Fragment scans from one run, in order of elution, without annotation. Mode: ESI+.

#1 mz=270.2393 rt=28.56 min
	270.2389:320
	239.9158:253
	230.9239:26
	229.9205:999
	229.1770:20
	228.1926:170
	227.9227:28
	211.9094:84
	211.1663:95
	193.1558:137
	181.0308:64
	179.0328:59
	175.1457:154
	158.1520:59
	151.1458:14
	137.0944:13
	133.0995:15
	129.0902:13
	119.0841:17
	109.0998:45
	97.0999:23
	95.0843:38

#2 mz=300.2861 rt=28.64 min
	292.1102:22
	284.1490:35
	283.1986:999
	282.2237:283
	274.1016:19
	272.2711:16
	265.1011:28
	258.8485:10
	258.2292:39
	254.2317:103
	244.2276:30
	240.0116:51
	214.9533:18
	211.1293:18
	199.0952:19
	185.0136:14
	154.9795:42
	103.0011:12

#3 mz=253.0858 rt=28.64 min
	239.9155:182
	235.2008:74
	235.1644:106
	235.1422:58
	229.9201:877
	217.1914:68
	211.1454:54
	211.0267:173
	197.1156:52
	195.0329:557
	192.9998:152
	168.9815:999
	151.1097:44
	150.9534:139
	132.9609:194
	126.9353:113
	123.1159:49
	116.9664:351
	109.0998:60
	108.9250:437
	98.9824:49
	95.0843:102

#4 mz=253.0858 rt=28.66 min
	236.1599:39
	235.0993:999
	225.2188:66
	218.0491:34
	217.0950:164
	210.9456:817
	210.1472:35
	207.1385:144
	196.0469:31
	194.9692:961
	192.9634:389
	181.0476:40
	177.1175:80
	175.0215:53
	168.9702:109
	165.1052:101
	155.1312:35
	153.0902:64
	139.1133:47
	137.1348:48
	123.0497:38
	97.0448:27

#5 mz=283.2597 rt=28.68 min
	265.2179:999
	255.0545:21
	248.3043:60
	247.2251:139
	241.2588:34
	227.2762:54
	223.2752:32
	213.2432:124
	209.0599:25
	199.1641:52
	185.2082:109
	183.0418:21
	177.0495:70
	171.1339:47
	168.1408:16
	163.1528:30
	159.1838:14
	152.1236:19
	149.0716:26
	141.0336:15
	137.1358:29
	89.0332:17

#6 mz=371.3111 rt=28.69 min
	354.9555:246
	353.2469:999
	329.9663:25
	328.9619:333
	313.1764:12
	311.1502:54
	309.3062:26
	297.2002:10
	294.9503:34
	283.0702:75
	282.0311:10
	281.0865:20
	259.1343:434
	241.1129:118
	194.9408:76
	146.9634:128
	128.9403:91
	111.0631:12

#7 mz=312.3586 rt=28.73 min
	312.3584:999
	253.8868:8

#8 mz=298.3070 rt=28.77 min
	282.2726:53
	281.3471:912
	280.3009:999
	271.1845:68
	266.2022:156
	263.2540:417
	262.3259:230
	256.2068:184
	254.1631:237
	252.2199:102
	240.1646:67
	238.0078:125
	222.2142:129
	220.1252:242
	214.1497:56
	212.2506:284
	208.1749:52
	185.1741:50
	166.1825:59
	165.1683:52
	153.1205:116
	137.1073:58

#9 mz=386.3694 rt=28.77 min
	369.3094:102
	355.2986:212
	331.1293:37
	327.1982:26
	326.3281:999
	325.3260:188
	324.3224:95
	312.9294:35
	311.3118:47
	306.2387:30
	298.2759:44
	284.9360:35
	267.1292:27
	255.1171:53
	195.0314:38
	193.7894:31
	164.9187:30
	147.1161:35
	128.9516:32

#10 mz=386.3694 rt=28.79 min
	370.2137:235
	369.2853:999
	355.0734:138
	351.1526:66
	344.9756:131
	343.3853:76
	331.1493:60
	328.2321:50
	327.0050:145
	326.3399:602
	325.3426:77
	324.1184:97
	291.1664:45
	290.1058:45
	281.1022:59
	273.2365:62
	267.2080:55
	255.2763:48
	253.0693:43
	241.2071:52
	207.1355:48
	195.0878:44

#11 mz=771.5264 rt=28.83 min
	754.2572:176
	753.5626:160
	745.7358:77
	735.3588:105
	728.6083:88
	727.4375:82
	719.9005:65
	713.6553:103
	712.6372:999
	711.6816:146
	689.5459:70
	686.3760:60
	673.4623:135
	640.5731:64
	639.5378:70
	577.0387:103
	528.2222:81
	523.3451:58
	504.6076:55
	491.4533:56
	228.2332:61
	184.0481:165

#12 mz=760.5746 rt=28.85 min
	744.4985:114
	743.5413:207
	725.9805:29
	703.3354:26
	701.5540:41
	688.5106:77
	683.3752:33
	680.4636:28
	677.4042:64
	676.2629:37
	632.3043:59
	631.2776:32
	576.3674:86
	551.3904:35
	532.3470:35
	526.2993:35
	525.3671:39
	505.2212:37
	283.0567:41
	219.1435:149
	185.0768:166
	183.9953:999

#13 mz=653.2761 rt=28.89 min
	621.3434:11
	597.8890:43
	597.2696:999
	541.1993:101
	447.2160:104
	385.1442:25
	369.1985:386
	329.1769:29

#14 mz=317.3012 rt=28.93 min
	299.3278:999
	297.7621:17
	285.1768:15
	277.0427:13
	275.1779:13
	273.0582:13
	271.3200:60
	267.2031:20
	259.2025:40
	257.2358:11
	255.9197:16
	254.1321:23
	253.3005:14
	245.2538:18
	225.2505:22
	155.2049:17
	141.1682:49
	135.0570:19
	127.1370:23
	107.1045:70
	93.0200:854
	71.0804:13

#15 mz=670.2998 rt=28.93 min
	614.2640:105
	558.1998:170
	451.5538:56
	370.1795:258
	369.1756:174
	314.1204:85
	313.1140:55
	283.2576:59
	270.2666:48
	245.0928:64
	227.1857:48
	209.9518:55
	184.0704:999
	181.0235:290
	171.0980:67
	170.1164:107
	157.1996:56
	153.8260:42
	151.1508:53

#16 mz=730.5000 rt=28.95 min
	383.2375:999
	381.2212:83
	355.2428:104
	339.2134:64
	326.2403:57
	283.1873:63
	271.1495:77
	242.1475:82
	229.1396:113
	227.1246:86
	199.0933:57
	184.0704:326
	173.1146:114
	159.0629:73
	155.1045:450
	153.0889:60
	137.0943:77
	135.0784:61
	125.0942:87
	119.0839:82
	109.0997:884
	95.0841:60

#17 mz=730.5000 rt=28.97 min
	713.2615:43
	712.2700:51
	588.4901:49
	572.4688:101
	554.3998:48
	553.3357:209
	543.4802:51
	528.3983:31
	525.5305:34
	515.3019:99
	495.4666:32
	487.3781:120
	403.3400:66
	399.2813:450
	383.2280:999
	381.3080:93
	355.2969:57
	354.4189:33
	353.2300:107
	327.2297:51
	227.0886:29
	184.1107:32

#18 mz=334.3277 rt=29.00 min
	319.0901:77
	317.3265:999
	316.2451:298
	299.2071:270
	290.1960:61
	289.2179:105
	278.2353:151
	264.1689:52
	260.1805:78
	257.1078:75
	252.2161:87
	250.0137:80
	248.9110:77
	245.9857:55
	238.2615:98
	226.2886:53
	222.1100:74
	219.1301:72
	208.0538:68
	175.0011:47
	142.0942:62
	100.9946:55

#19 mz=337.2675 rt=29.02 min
	322.3749:50
	320.2007:29
	319.3426:999
	295.1659:180
	293.3207:42
	291.3458:97
	289.2983:65
	286.2383:28
	280.1974:81
	279.1094:287
	278.2053:38
	275.2679:49
	267.3224:39
	263.2918:41
	252.0969:61
	223.1972:26
	179.1404:45
	177.1496:31
	165.0786:32
	153.0169:75
	139.1856:54
	131.0199:49

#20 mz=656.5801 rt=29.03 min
	638.8070:48
	600.2122:999
	599.2137:194
	544.1509:271
	543.1510:64
	458.9179:51
	455.3422:46
	450.8778:49
	419.2661:50
	299.2180:158
	292.0461:60
	283.2581:117
	269.7628:54
	257.7520:49
	223.1080:124
	207.1096:56
	202.7875:45
	155.8783:46
	129.0679:52
	118.0724:80
	117.0685:169
	98.8602:42

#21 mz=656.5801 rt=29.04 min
	639.4626:447
	638.4488:249
	601.3191:73
	600.2858:999
	599.3138:179
	598.3443:73
	596.2929:79
	571.4321:71
	544.2245:102
	536.3539:121
	449.2253:56
	400.2802:48
	372.2523:66
	371.2313:98
	370.3205:99
	339.9032:52
	310.0091:66
	299.3564:52
	293.1592:55
	283.2552:58
	222.2803:41
	219.2117:44

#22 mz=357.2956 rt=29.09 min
	339.2637:15
	326.8485:225
	317.8544:41
	316.8536:999
	301.1158:31
	298.8422:41
	296.2899:26
	287.0027:49
	284.2905:14
	283.1136:15
	276.8103:25
	267.9640:326
	250.0712:14
	242.9433:17
	237.9175:44
	227.9221:127
	169.0635:15
	142.1754:15
	115.0374:256
	100.0748:34
	95.0843:19
	91.8896:15

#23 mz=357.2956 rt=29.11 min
	348.7644:94
	340.1868:130
	339.2613:375
	329.1357:69
	321.2663:50
	311.1829:23
	301.2365:26
	297.0436:48
	296.2892:59
	283.2646:111
	273.1904:23
	269.2172:41
	265.2614:96
	257.1242:27
	245.1110:999
	227.0648:182
	146.0377:24
	138.1118:25
	132.9811:185
	115.0546:339
	113.1195:64
	87.1059:26

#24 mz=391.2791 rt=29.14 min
	391.2787:68
	374.2104:24
	373.3449:69
	355.3034:28
	331.2519:19
	279.0737:999
	260.9834:211
	251.0105:61
	166.9267:151
	148.9434:738
	113.0740:268

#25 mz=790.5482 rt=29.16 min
	782.7551:49
	773.6962:111
	772.5710:334
	768.8868:25
	747.6573:31
	746.9336:84
	733.5062:47
	732.6724:31
	731.7052:30
	730.7250:54
	727.6318:63
	720.9200:25
	705.2820:61
	685.7346:31
	670.7435:42
	619.2670:24
	605.6347:999
	591.5265:86
	587.7329:29
	566.5830:46
	440.7726:26
	184.1114:44

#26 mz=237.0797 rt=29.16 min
	237.0805:28
	227.9221:12
	195.0332:835
	152.9871:27
	134.9768:114
	118.9821:11
	116.9665:999

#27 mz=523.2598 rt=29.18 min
	523.2579:999
	449.2224:154
	299.0113:143
	281.0009:675
	280.0009:50
	278.9847:132
	269.0010:194
	250.9906:901
	249.9895:78
	224.9754:805
	223.9746:85
	221.1294:32
	208.9806:690
	207.9822:48
	195.1143:37
	184.0704:44
	117.0683:55
	111.1152:65
	108.0429:115
	105.0683:48
	104.1057:72
	97.0998:75

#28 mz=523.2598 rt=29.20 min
	506.0805:91
	505.1779:428
	493.2818:24
	481.3278:42
	477.5159:26
	465.4808:38
	463.2280:71
	450.3966:23
	449.2273:103
	438.1490:25
	427.3744:45
	401.2016:999
	351.2754:50
	325.2141:328
	323.3074:60
	321.2933:37
	309.1620:24
	281.0275:25
	221.0810:224
	207.0262:50
	195.0346:282
	193.1685:73

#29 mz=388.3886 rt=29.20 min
	388.3889:999
	297.3306:184
	296.3275:346
	92.0565:37
	91.0532:260

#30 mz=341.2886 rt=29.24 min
	325.1561:58
	324.3533:122
	323.1974:999
	309.3740:49
	305.2938:77
	299.2831:127
	296.9868:105
	284.9427:103
	281.2449:417
	267.2717:197
	253.2975:100
	245.2403:64
	225.2268:99
	217.1729:50
	209.0613:131
	199.0981:57
	193.2279:92
	187.1932:72
	180.1380:45
	128.0818:45
	123.0744:67
	113.0964:48

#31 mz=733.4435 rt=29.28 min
	716.3507:999
	715.0104:68
	702.5367:27
	698.5031:267
	697.5360:61
	677.3309:24
	676.2455:34
	675.0712:35
	673.4326:66
	660.4622:38
	648.1893:48
	645.2199:30
	604.3402:33
	547.4524:46
	489.2760:35
	464.1877:24
	417.1527:45
	415.3109:42
	401.4030:24
	385.2564:37
	352.3806:24
	184.0311:277

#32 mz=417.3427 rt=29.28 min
	417.3419:999
	399.3314:61
	361.1513:41
	335.2648:95
	320.2538:129
	318.2382:33
	317.2544:121
	266.2079:43
	252.1925:26
	218.1507:76
	208.1666:47
	200.1406:20
	196.1666:31
	190.1562:84
	173.1301:22
	159.1145:21
	147.1146:20
	140.1050:79
	138.1259:212
	122.0949:19
	100.1108:62
	94.0640:19

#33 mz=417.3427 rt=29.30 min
	399.3203:999
	361.2314:66
	335.2600:497
	320.2625:608
	318.2260:373
	317.2707:663
	307.2969:82
	300.2898:72
	292.2905:136
	280.2558:134
	274.2670:62
	266.2079:300
	262.2479:82
	252.1469:146
	236.2278:112
	218.0865:286
	208.1919:75
	196.2418:92
	190.1846:129
	173.1203:81
	166.0998:101
	138.0691:225

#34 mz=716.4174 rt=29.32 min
	550.9489:19
	445.1939:19
	433.4820:23
	399.9943:21
	387.2940:25
	330.9598:26
	315.7779:19
	291.8491:20
	260.1493:20
	207.1347:177
	201.8396:19
	191.1400:495
	184.0705:999
	151.0731:191
	135.0790:49
	133.0841:79
	125.8714:22
	103.0371:20
	98.9210:16

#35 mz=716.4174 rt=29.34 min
	699.5007:270
	698.4531:158
	689.3859:42
	681.4963:58
	670.9392:49
	668.8801:47
	660.3757:455
	657.5743:50
	656.4956:119
	642.3253:65
	631.1263:49
	604.3915:157
	548.2229:579
	508.2994:109
	503.3344:57
	466.2769:47
	410.1325:999
	398.2148:45
	285.1559:81
	207.0739:579
	191.0690:99
	183.9927:77

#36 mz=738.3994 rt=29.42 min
	738.3987:999
	549.2704:5
	548.2645:228
	532.2690:10
	530.2535:10
	213.1218:137
	191.1402:23
	184.0707:23

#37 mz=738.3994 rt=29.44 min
	723.5736:17
	721.5016:31
	720.6653:51
	719.7190:28
	695.4958:18
	693.6940:24
	683.4261:17
	681.6655:23
	680.4999:26
	679.5801:35
	653.2766:22
	651.3966:68
	640.6631:22
	636.0622:18
	565.8530:14
	549.2857:187
	548.3005:999
	533.3667:25
	532.3289:49
	530.2059:56
	213.0669:68
	184.0277:17

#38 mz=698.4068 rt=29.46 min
	681.5510:93
	680.4400:94
	663.3958:15
	662.3937:16
	654.5552:13
	653.4698:20
	642.3763:999
	640.3005:30
	639.4974:22
	638.5302:32
	637.7197:12
	613.3641:17
	600.5601:86
	586.3931:71
	557.3375:12
	508.2654:261
	506.3512:16
	452.2624:217
	369.2820:16
	318.2295:12
	311.2722:11
	191.1356:53

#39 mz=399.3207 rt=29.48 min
	381.3159:814
	363.2454:55
	355.3137:90
	353.3150:984
	343.2975:41
	339.2252:39
	315.2047:64
	301.2227:56
	299.1364:999
	287.1552:103
	273.1695:128
	259.2209:53
	255.1511:255
	247.1803:52
	245.1753:92
	233.1154:67
	219.0906:119
	205.2040:80
	199.1123:86
	193.0905:43
	191.0760:51
	179.1879:32

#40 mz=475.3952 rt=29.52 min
	466.4343:110
	459.2910:58
	458.3398:197
	457.3392:912
	445.4680:116
	443.4606:112
	440.3274:125
	433.1599:58
	432.2016:182
	431.0689:179
	427.2203:153
	419.2947:774
	418.1981:200
	417.2759:999
	415.2558:195
	412.2531:58
	395.2077:91
	390.0413:73
	355.3766:171
	345.1447:127
	326.2647:65
	289.2235:150

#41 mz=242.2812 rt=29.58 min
	225.1439:999
	210.1933:147
	207.1779:613
	206.2210:218
	201.2122:121
	199.9664:233
	198.0341:128
	189.1938:103
	186.1529:65
	184.0050:210
	183.1399:205
	182.1521:852
	169.1405:78
	163.1860:87
	153.9741:24
	149.1698:74
	142.0134:62
	141.0519:75
	101.9223:74

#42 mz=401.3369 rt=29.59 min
	384.3289:999
	383.3264:31
	366.3185:77
	361.9573:46
	356.3335:25
	316.2676:18
	313.2968:35
	312.2935:82
	311.2899:452
	283.2590:167
	254.1953:14
	208.2109:20
	207.2086:13
	178.1284:13
	177.1245:22
	176.1125:46
	175.1091:56
	174.1461:13
	158.1021:13
	157.0988:15
	109.0997:15
	95.0843:52

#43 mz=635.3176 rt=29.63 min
	635.3126:135
	579.2546:431
	523.1931:999
	467.1310:675
	417.1532:59
	411.0694:69
	361.0916:313
	335.1723:162
	305.0289:55
	297.1201:67
	279.1105:337
	271.2017:364
	243.1711:50
	241.1914:132
	223.0484:152
	219.1711:867
	215.1398:197
	213.1604:60
	193.0385:42
	189.0282:37
	163.1094:575
	159.0782:65

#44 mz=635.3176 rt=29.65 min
	618.4262:55
	617.3323:18
	580.2743:18
	579.2956:999
	577.4753:10
	523.2315:276
	467.1376:47
	417.1522:10
	411.1414:12
	335.1828:15
	279.0978:13
	271.1423:43
	241.1518:105
	219.1294:48
	215.0464:19

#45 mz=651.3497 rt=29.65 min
	651.3472:568
	634.2956:23
	595.2857:848
	539.2235:208
	353.1825:999
	348.2968:10
	297.1207:109
	253.0945:14
	243.1112:29
	241.0587:53
	219.1714:20
	185.0745:27
	184.0704:145
	165.0289:156
	106.8834:11

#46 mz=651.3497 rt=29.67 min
	634.4240:129
	633.4907:61
	608.0209:10
	596.3350:35
	595.2823:999
	591.4572:34
	566.3555:24
	539.3296:77
	353.2712:109
	184.1875:10

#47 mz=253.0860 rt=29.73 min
	239.9155:163
	235.2001:79
	235.1630:67
	229.9203:685
	217.1921:50
	211.9094:54
	211.0276:123
	196.1672:67
	195.0332:407
	193.1199:44
	193.0002:198
	168.9817:999
	150.9718:66
	150.9536:128
	132.9608:193
	126.9353:144
	123.1149:70
	116.9665:334
	109.0997:92
	108.9251:481
	98.9831:65
	95.0845:129

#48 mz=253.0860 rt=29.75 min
	243.7455:36
	236.2042:70
	235.1658:875
	225.1519:29
	217.2082:207
	210.9545:781
	207.1029:89
	195.8554:45
	194.9823:999
	193.0489:417
	191.2099:22
	177.0685:52
	174.9721:59
	168.8818:107
	165.0913:50
	159.1349:50
	151.1011:67
	147.1339:24
	139.1387:29
	129.0943:25
	115.0640:26
	111.0300:24

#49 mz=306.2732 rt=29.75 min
	306.2723:999
	288.2229:85
	288.1548:72
	265.9372:299
	264.9833:397
	245.9576:59
	241.9169:58
	227.9218:130
	222.9728:336
	220.0933:218
	204.9420:51
	194.0137:59
	177.1255:103
	164.9180:98

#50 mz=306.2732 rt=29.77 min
	289.2812:400
	288.2921:999
	278.9307:76
	271.1124:205
	265.0144:845
	264.3326:145
	261.0154:267
	260.2662:230
	248.2461:158
	247.1952:246
	246.0228:82
	242.9761:244
	220.8853:231
	219.2253:137
	217.0688:120
	192.0989:155
	180.9712:88
	176.8269:75
	169.2160:142
	157.1010:115
	152.1698:85
	138.1791:153

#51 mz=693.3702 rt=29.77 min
	633.3002:102
	604.3585:20
	574.8942:16
	322.6537:20
	299.3596:14
	206.9808:15
	192.7756:15
	185.0745:97
	184.0705:999
	149.0920:16
	124.9363:16
	120.0705:14
	117.0901:26
	104.8983:17

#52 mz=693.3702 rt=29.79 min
	676.6841:243
	675.6208:457
	674.7975:91
	657.4659:96
	650.2451:104
	649.1025:170
	647.8836:93
	635.3967:159
	633.4418:999
	632.3616:115
	595.5998:136
	587.6234:129
	578.3987:130
	552.6135:98
	523.4582:103
	505.3816:124
	496.3134:100
	463.3122:136
	381.3166:157
	295.2343:97
	199.1985:93
	184.0579:666

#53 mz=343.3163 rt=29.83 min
	326.2413:266
	325.2199:999
	297.1836:126
	283.1924:315
	269.3129:428
	255.2110:87
	253.2807:92
	251.1936:718
	243.1610:498
	240.2521:400
	231.2153:568
	203.1034:91
	195.2506:171
	167.1541:244
	153.1909:496
	139.1500:455
	125.1691:519
	119.0921:191
	111.0711:521
	101.0352:140
	95.1193:83
	93.0727:460

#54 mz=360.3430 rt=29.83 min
	330.8445:154
	329.8518:46
	320.8502:999
	319.8548:99
	318.8523:70
	302.8427:55
	271.9594:129
	269.9629:243
	269.2986:72
	268.2962:592
	240.2654:137
	229.9206:88
	119.0840:686
	91.0531:316

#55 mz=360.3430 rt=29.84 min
	351.6829:29
	344.2498:17
	343.3447:999
	342.2229:86
	332.3503:19
	325.2158:43
	318.9551:15
	318.0587:26
	317.0896:13
	315.3205:37
	313.9767:17
	285.2584:14
	276.0815:16
	275.1096:32
	265.2620:14
	259.3275:13
	222.0979:26
	219.1671:14
	213.1879:13
	194.0997:12
	164.0676:11
	139.0675:13

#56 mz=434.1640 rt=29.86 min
	418.2247:148
	417.4537:186
	405.3653:14
	399.1934:52
	386.0661:484
	385.1736:32
	379.2634:22
	377.0941:22
	375.2358:40
	350.0980:18
	347.0691:14
	324.8755:411
	322.8724:999
	320.9164:377
	317.2527:22
	251.1572:13
	239.1371:19
	238.0040:85
	237.1057:69
	228.9735:20
	210.9342:160
	208.9858:30

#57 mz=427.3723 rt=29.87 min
	371.7692:27
	363.2823:64
	338.3068:34
	331.8759:28
	324.3197:30
	239.9994:25
	224.0337:34
	188.1092:22
	165.0934:28
	152.0906:24
	129.0529:518
	111.0426:999
	104.0177:27
	103.8898:24
	101.0584:724
	97.0996:26
	95.0842:41

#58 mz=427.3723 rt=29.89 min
	411.2386:11
	410.3373:37
	409.2643:105
	399.7146:11
	381.2757:12
	369.3313:21
	367.2393:24
	353.2441:11
	311.1960:14
	287.2022:286
	269.1369:999
	251.2702:13
	141.1551:20
	129.0688:107
	111.0874:48
	100.9678:10

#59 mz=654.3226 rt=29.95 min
	645.6031:20
	638.0304:49
	637.3320:999
	636.6943:119
	612.0122:32
	610.1857:28
	598.3920:58
	597.6105:22
	596.3696:31
	594.3109:46
	572.2469:20
	569.3648:220
	538.4029:49
	482.2911:19
	453.5288:20
	432.2342:19
	408.3262:20
	398.3212:49
	370.9828:16
	341.2711:19
	311.2199:26
	297.1945:16

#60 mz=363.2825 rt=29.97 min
	346.1770:47
	345.2608:198
	327.1817:17
	321.3075:16
	311.2480:15
	307.2850:27
	305.2738:25
	303.1054:29
	285.2624:23
	277.8576:24
	265.1620:199
	249.0281:26
	247.0417:999
	243.2952:18
	239.2149:16
	237.1726:15
	233.1794:25
	207.1705:21
	195.1906:51
	153.1007:15
	148.9680:232
	99.0846:204

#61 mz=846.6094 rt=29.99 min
	829.5800:91
	828.5973:267
	814.7195:29
	802.1564:45
	787.8112:42
	786.8147:103
	784.3367:77
	783.4856:63
	765.8986:26
	759.4670:167
	747.8011:30
	745.5651:43
	730.5566:31
	722.6980:51
	719.9919:69
	705.4789:59
	688.5464:58
	661.6564:999
	639.6797:54
	605.7913:31
	570.6189:45
	463.3420:33

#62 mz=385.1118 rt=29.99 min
	324.3216:999
	311.2279:20
	299.0571:46
	281.0468:39
	237.0765:14
	181.0685:60
	163.0582:248
	149.0428:30
	133.9931:21
	101.0584:12

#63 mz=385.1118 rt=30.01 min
	367.3769:101
	329.2030:11
	327.1909:19
	325.1626:36
	324.3230:999
	311.3532:24
	297.0973:20
	281.1475:10
	255.2106:24
	247.2484:17
	241.1881:26
	237.1679:14
	163.1169:355
	129.0218:13

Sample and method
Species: Homo sapiens
Instrument: LTQ Orbitrap Velos
Method: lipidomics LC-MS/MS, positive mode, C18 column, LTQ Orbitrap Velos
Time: 36 h
Treatment: pandemic H1N1 influenza virus (Cal04)
Material: cultured lung cells, lipid extract
Extract: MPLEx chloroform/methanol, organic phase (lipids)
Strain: Calu-3
Study: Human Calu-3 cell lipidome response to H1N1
